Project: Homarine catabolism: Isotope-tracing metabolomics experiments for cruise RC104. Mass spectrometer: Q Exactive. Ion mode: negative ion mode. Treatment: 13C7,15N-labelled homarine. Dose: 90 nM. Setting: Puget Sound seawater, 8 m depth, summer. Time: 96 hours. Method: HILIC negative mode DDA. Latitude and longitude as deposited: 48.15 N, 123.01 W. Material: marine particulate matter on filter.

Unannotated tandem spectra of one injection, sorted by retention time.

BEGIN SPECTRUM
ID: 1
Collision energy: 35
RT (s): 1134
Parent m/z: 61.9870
> 60.992 7
> 61.987 999
> 61.995 417
END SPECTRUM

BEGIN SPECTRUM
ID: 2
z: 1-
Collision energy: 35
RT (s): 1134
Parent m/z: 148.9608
> 74.993 557
> 75.993 14
> 90.970 11
> 106.040 27
> 148.961 999
END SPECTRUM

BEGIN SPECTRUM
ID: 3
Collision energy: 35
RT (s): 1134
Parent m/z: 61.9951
> 60.992 7
> 61.987 999
> 61.995 426
END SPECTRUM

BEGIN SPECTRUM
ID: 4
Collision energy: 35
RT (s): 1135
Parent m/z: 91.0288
> 50.002 267
> 64.018 44
> 74.990 386
> 88.107 26
> 91.029 999
END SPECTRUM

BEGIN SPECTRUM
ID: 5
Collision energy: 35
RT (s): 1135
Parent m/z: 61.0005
> 60.992 999
END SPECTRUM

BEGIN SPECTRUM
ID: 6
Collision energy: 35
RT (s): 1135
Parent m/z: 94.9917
> 76.969 999
> 94.992 298
END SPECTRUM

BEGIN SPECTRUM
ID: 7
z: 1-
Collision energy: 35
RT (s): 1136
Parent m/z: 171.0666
> 65.013 40
> 74.993 550
> 90.970 207
> 91.029 45
> 119.024 43
> 131.081 417
> 132.056 91
> 132.983 999
> 133.984 26
> 146.035 60
> 146.071 23
> 154.947 93
> 154.959 199
> 156.077 26
END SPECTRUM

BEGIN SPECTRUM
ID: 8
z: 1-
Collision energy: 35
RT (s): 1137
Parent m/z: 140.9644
> 63.961 42
> 74.993 999
END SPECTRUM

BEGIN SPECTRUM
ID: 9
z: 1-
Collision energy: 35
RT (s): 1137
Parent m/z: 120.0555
> 61.987 14
> 65.013 46
> 65.997 22
> 79.029 27
> 87.064 10
> 93.008 15
> 94.992 74
> 105.032 12
> 120.056 999
END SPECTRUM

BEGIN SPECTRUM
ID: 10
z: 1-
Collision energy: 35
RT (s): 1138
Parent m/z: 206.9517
> 74.993 12
> 132.983 66
> 148.961 8
> 206.952 999
END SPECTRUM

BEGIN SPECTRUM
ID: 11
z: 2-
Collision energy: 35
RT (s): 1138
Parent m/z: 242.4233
> 74.993 999
> 76.990 176
> 176.932 380
> 207.948 169
> 215.943 249
> 216.444 279
> 216.925 191
> 219.027 498
> 228.933 761
> 229.433 593
> 229.915 250
> 229.932 373
> 242.423 525
> 302.026 199
END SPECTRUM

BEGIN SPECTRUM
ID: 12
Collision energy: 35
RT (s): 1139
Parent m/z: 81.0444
> 55.010 9
> 64.018 55
> 65.013 182
> 78.958 9
> 81.045 999
END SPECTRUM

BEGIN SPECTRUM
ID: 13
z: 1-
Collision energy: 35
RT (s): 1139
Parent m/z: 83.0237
> 65.013 20
> 83.024 999
END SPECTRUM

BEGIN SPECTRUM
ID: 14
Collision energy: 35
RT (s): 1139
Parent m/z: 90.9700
> 50.002 60
> 56.893 7
> 61.988 7
> 63.977 8
> 63.982 9
> 64.018 10
> 64.047 8
> 74.990 90
> 90.970 999
END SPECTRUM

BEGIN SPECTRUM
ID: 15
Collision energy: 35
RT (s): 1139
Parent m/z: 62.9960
> 62.996 999
END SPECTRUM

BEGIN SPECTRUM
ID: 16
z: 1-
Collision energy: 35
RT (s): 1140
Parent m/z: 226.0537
> 57.033 846
> 64.969 28
> 74.993 73
> 92.049 92
> 93.033 49
> 141.001 255
> 156.011 999
> 199.062 43
> 226.054 604
END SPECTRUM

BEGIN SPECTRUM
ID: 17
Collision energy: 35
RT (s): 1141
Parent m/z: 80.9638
> 63.961 6
> 64.018 27
> 65.013 120
> 73.983 6
> 80.964 999
END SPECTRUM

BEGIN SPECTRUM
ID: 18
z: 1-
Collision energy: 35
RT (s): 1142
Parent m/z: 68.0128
> 50.002 364
> 65.997 37
> 68.013 999
END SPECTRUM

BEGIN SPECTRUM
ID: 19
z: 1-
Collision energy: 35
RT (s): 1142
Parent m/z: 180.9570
> 74.993 999
> 140.964 466
> 158.975 136
> 180.957 37
END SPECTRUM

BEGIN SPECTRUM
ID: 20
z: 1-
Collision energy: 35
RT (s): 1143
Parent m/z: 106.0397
> 64.018 95
> 65.013 160
> 79.029 9
> 88.003 5
> 106.040 999
END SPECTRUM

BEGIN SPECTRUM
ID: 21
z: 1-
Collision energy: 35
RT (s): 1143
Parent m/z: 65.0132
> 64.005 24
> 64.969 6
> 65.013 999
END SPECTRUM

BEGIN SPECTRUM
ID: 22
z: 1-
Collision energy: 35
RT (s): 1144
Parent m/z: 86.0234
> 54.285 47
> 54.645 49
> 56.822 54
> 64.008 48
> 66.704 54
> 68.884 51
> 86.024 999
END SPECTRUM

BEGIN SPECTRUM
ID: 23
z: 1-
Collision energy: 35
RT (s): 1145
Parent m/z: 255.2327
> 74.992 29
> 148.961 12
> 172.976 10
> 188.954 8
> 214.933 14
> 215.943 12
> 218.875 18
> 224.959 8
> 228.933 19
> 241.911 12
> 241.923 25
> 241.935 8
> 250.939 8
> 255.233 999
END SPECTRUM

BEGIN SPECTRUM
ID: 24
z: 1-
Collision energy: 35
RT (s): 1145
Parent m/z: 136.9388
> 55.971 14
> 67.029 20
> 78.958 403
> 81.045 15
> 93.033 24
> 95.024 21
> 96.008 15
> 110.035 27
> 136.939 999
END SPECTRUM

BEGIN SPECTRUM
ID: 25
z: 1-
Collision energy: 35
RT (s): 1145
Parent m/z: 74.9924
> 74.993 999
END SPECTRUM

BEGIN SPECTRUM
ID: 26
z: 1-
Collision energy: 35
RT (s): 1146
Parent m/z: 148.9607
> 74.993 566
> 75.993 12
> 90.970 11
> 106.040 20
> 148.961 999
END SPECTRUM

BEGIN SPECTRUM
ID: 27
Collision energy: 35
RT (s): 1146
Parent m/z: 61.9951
> 60.992 6
> 61.987 999
> 61.995 418
END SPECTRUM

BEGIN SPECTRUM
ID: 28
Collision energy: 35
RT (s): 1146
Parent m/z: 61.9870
> 61.987 999
> 61.995 404
END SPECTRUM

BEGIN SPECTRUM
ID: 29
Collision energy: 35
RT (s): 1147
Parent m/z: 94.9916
> 76.969 999
> 94.992 350
END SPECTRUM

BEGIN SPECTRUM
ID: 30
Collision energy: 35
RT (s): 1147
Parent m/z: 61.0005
> 60.992 999
END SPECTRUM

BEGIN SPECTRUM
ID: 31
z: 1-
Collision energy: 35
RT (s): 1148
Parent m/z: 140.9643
> 63.961 50
> 74.993 999
END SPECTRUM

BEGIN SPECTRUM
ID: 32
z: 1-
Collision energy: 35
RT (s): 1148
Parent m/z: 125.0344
> 51.952 249
> 58.028 308
> 63.901 306
> 65.997 546
> 67.029 758
> 82.029 282
> 90.898 229
> 125.034 999
END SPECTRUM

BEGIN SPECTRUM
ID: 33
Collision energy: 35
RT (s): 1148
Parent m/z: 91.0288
> 50.002 207
> 59.966 34
> 74.990 452
> 75.948 40
> 91.029 999
END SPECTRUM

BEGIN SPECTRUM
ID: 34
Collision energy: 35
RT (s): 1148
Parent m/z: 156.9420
> 65.013 48
> 74.993 114
> 78.972 30
> 79.980 38
> 89.013 24
> 90.970 999
> 91.029 25
> 92.049 72
> 93.053 432
> 115.029 49
> 130.040 169
> 133.984 37
> 156.942 44
END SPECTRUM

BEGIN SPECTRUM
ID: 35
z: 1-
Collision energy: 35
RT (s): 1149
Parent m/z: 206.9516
> 74.993 15
> 132.983 68
> 188.941 5
> 206.952 999
END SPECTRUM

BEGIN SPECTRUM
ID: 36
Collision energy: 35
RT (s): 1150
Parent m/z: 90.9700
> 50.002 37
> 59.966 7
> 74.990 81
> 90.970 999
END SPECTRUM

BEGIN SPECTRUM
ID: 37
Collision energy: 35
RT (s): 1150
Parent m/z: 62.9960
> 62.996 999
END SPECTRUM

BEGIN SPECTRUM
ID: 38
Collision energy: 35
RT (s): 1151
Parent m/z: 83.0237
> 65.013 17
> 65.997 5
> 83.024 999
END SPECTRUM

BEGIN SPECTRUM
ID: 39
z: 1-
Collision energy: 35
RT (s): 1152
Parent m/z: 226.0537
> 57.033 954
> 61.987 26
> 63.961 35
> 74.992 44
> 92.049 84
> 93.033 29
> 141.001 259
> 156.012 999
> 199.062 32
> 212.945 24
> 220.105 51
> 226.054 671
END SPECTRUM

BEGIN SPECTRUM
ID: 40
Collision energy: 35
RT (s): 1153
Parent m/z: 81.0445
> 64.018 55
> 65.013 169
> 78.958 12
> 81.045 999
END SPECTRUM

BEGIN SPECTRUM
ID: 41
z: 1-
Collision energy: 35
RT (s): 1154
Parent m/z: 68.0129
> 50.002 373
> 65.997 30
> 68.013 999
END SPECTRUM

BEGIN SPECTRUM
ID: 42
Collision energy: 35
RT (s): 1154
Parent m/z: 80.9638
> 64.018 29
> 65.013 112
> 80.964 999
END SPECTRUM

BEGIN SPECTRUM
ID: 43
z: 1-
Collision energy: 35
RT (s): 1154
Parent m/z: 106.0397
> 60.937 5
> 64.018 105
> 65.013 151
> 79.029 8
> 106.040 999
END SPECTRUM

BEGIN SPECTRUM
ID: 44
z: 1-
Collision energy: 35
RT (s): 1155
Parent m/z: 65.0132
> 64.005 20
> 65.013 999
END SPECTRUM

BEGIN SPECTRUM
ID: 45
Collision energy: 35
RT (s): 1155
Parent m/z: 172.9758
> 65.013 22
> 74.993 151
> 90.970 59
> 131.081 999
> 132.056 30
> 132.983 277
> 146.035 25
> 154.947 48
> 154.959 52
> 156.077 41
> 172.976 243
END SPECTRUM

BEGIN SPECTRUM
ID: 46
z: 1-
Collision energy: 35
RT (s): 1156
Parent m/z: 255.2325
> 74.993 26
> 76.990 7
> 148.961 14
> 172.976 12
> 174.941 7
> 192.952 6
> 214.934 6
> 215.944 9
> 228.933 8
> 229.932 8
> 241.910 13
> 241.923 27
> 242.922 11
> 255.233 999
END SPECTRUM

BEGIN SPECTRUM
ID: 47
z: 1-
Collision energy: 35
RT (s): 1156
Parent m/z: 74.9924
> 74.993 999
END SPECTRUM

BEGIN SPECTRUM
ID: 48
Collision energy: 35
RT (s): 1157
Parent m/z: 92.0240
> 50.002 67
> 51.006 25
> 64.018 24
> 65.013 999
> 92.024 575
END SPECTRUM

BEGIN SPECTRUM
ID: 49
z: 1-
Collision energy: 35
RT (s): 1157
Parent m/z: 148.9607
> 74.993 542
> 106.040 29
> 148.961 999
END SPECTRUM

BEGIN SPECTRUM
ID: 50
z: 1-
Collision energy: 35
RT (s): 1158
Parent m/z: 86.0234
> 54.340 49
> 58.029 59
> 58.583 53
> 62.628 57
> 69.660 49
> 79.341 60
> 86.023 999
END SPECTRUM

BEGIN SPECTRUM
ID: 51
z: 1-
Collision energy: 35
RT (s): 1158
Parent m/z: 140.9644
> 63.961 49
> 74.993 999
> 99.055 23
END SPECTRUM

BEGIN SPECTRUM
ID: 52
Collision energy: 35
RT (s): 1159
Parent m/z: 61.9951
> 60.992 7
> 61.987 999
> 61.995 429
END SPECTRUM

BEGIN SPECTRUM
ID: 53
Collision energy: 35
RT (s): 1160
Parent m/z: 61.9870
> 60.992 7
> 61.987 999
> 61.995 451
END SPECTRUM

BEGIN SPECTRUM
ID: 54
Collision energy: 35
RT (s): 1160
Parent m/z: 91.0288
> 50.002 217
> 59.966 38
> 64.018 32
> 74.990 396
> 91.029 999
END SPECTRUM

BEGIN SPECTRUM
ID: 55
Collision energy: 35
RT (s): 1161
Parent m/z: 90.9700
> 50.002 76
> 55.012 8
> 59.966 9
> 64.018 13
> 64.026 7
> 64.077 7
> 66.942 8
> 74.990 82
> 90.970 999
END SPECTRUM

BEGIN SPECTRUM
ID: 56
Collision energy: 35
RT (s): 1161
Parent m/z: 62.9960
> 62.996 999
END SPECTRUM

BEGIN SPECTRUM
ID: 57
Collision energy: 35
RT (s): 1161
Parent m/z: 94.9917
> 76.969 999
> 94.992 364
END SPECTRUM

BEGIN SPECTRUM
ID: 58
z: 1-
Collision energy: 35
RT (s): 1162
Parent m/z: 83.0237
> 56.000 5
> 65.013 22
> 65.997 5
> 68.000 5
> 83.024 999
END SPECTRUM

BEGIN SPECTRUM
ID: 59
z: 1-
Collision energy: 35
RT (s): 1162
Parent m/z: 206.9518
> 74.993 13
> 132.983 68
> 188.941 8
> 206.952 999
END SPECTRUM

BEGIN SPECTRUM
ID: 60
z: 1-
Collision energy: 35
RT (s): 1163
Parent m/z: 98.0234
> 66.009 27
> 70.029 36
> 80.024 26
> 95.979 24
> 98.024 999
END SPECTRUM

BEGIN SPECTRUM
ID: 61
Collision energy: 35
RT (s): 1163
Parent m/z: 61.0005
> 60.992 999
END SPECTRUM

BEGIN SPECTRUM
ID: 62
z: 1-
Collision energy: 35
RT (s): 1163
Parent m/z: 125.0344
> 65.997 431
> 67.029 750
> 82.029 384
> 83.994 279
> 87.997 286
> 125.035 999
END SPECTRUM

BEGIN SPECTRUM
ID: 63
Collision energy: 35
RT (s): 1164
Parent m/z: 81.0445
> 63.894 7
> 63.961 7
> 64.018 48
> 65.013 167
> 81.045 999
END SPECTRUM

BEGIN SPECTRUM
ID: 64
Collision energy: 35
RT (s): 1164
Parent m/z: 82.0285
> 55.018 16
> 64.018 61
> 65.997 94
> 66.009 41
> 82.029 999
END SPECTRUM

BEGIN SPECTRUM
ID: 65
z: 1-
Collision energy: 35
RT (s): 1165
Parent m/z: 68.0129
> 50.002 380
> 65.997 32
> 68.013 999
END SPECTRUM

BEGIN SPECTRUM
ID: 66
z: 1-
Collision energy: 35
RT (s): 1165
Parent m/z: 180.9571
> 74.993 999
> 75.993 31
> 82.040 21
> 140.964 431
> 158.975 144
> 180.958 38
END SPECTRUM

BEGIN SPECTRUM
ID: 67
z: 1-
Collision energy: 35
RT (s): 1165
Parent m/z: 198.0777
> 65.013 399
> 74.993 631
> 78.918 135
> 106.040 212
> 130.040 138
> 132.056 139
> 132.983 806
> 141.001 148
> 144.055 165
> 156.056 334
> 157.051 392
> 171.067 985
> 172.976 999
> 198.077 522
END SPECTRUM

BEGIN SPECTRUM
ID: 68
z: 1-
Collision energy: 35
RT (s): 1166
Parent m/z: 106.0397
> 64.018 100
> 65.013 143
> 106.040 999
END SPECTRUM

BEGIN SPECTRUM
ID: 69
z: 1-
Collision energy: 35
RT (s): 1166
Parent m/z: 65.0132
> 64.005 22
> 64.969 6
> 65.013 999
END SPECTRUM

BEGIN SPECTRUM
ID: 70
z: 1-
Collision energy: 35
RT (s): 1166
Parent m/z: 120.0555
> 61.987 25
> 65.013 37
> 65.997 17
> 79.029 25
> 93.008 13
> 94.992 65
> 105.032 16
> 120.056 999
END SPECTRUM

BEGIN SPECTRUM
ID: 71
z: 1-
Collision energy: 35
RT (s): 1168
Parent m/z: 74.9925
> 74.993 999
END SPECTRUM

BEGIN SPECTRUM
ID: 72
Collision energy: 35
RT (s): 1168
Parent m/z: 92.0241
> 50.002 74
> 51.006 27
> 65.013 999
> 92.024 678
END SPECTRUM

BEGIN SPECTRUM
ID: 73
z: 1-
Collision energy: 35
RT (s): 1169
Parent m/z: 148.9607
> 74.993 559
> 75.993 12
> 106.040 27
> 148.961 999
END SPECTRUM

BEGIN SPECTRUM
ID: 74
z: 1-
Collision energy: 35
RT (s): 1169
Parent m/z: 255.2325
> 60.992 6
> 74.993 24
> 76.990 6
> 148.961 19
> 172.976 15
> 174.940 7
> 214.933 12
> 215.943 11
> 228.089 9
> 228.933 18
> 229.932 8
> 241.912 8
> 241.923 35
> 255.233 999
END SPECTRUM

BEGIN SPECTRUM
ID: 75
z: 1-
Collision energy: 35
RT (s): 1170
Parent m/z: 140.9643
> 63.961 53
> 74.993 999
> 99.055 23
END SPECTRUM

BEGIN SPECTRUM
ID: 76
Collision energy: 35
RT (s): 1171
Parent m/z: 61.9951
> 60.992 6
> 61.987 999
> 61.995 433
END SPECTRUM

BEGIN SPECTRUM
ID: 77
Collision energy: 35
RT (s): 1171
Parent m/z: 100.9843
> 56.995 901
> 58.029 999
> 60.992 365
> 74.993 803
END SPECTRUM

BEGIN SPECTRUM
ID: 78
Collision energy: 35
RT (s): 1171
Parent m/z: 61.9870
> 60.992 7
> 61.987 999
> 61.995 430
END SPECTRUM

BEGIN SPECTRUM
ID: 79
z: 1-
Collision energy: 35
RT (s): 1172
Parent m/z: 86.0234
> 50.539 48
> 60.003 50
> 66.587 40
> 66.678 52
> 69.504 58
> 69.510 62
> 72.558 53
> 73.369 46
> 75.660 53
> 75.845 53
> 75.985 51
> 78.602 42
> 86.024 999
END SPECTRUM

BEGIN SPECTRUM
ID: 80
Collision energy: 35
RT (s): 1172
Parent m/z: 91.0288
> 50.002 186
> 59.966 38
> 64.018 32
> 74.990 362
> 91.029 999
END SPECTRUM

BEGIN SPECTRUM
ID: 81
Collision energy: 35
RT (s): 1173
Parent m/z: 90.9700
> 50.002 48
> 59.966 8
> 64.018 12
> 69.952 7
> 72.955 9
> 74.108 7
> 74.990 82
> 90.970 999
END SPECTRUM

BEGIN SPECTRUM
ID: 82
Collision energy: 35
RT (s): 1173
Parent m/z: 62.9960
> 60.992 5
> 62.996 999
END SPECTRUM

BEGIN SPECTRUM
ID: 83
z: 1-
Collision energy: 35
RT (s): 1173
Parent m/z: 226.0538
> 57.033 827
> 63.961 29
> 74.993 31
> 92.049 73
> 93.033 38
> 141.000 274
> 156.011 999
> 199.062 35
> 221.145 48
> 226.054 516
END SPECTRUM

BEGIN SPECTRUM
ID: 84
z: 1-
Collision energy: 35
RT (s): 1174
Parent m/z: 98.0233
> 66.008 23
> 70.029 39
> 80.024 25
> 90.046 18
> 98.023 999
END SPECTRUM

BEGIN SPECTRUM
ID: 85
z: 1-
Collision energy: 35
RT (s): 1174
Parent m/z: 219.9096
> 64.022 109
> 66.946 110
> 68.930 113
> 74.993 999
> 77.881 119
> 82.040 209
> 89.018 125
> 215.943 196
END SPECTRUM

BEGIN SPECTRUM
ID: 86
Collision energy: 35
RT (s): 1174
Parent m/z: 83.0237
> 65.013 18
> 68.000 5
> 83.024 999
END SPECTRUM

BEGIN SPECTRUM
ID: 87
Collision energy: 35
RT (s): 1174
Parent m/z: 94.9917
> 68.013 20
> 76.969 999
> 94.992 399
END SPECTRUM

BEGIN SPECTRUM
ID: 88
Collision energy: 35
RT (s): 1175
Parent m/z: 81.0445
> 64.018 50
> 65.013 146
> 78.958 10
> 81.045 999
END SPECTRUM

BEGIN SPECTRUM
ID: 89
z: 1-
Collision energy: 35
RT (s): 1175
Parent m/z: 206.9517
> 74.993 13
> 132.983 66
> 206.952 999
END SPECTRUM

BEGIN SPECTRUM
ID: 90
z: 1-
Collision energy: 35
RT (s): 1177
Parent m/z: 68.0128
> 50.002 375
> 65.997 28
> 68.013 999
END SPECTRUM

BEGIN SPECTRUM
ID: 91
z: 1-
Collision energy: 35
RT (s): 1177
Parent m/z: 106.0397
> 64.018 106
> 65.013 142
> 79.029 11
> 106.040 999
END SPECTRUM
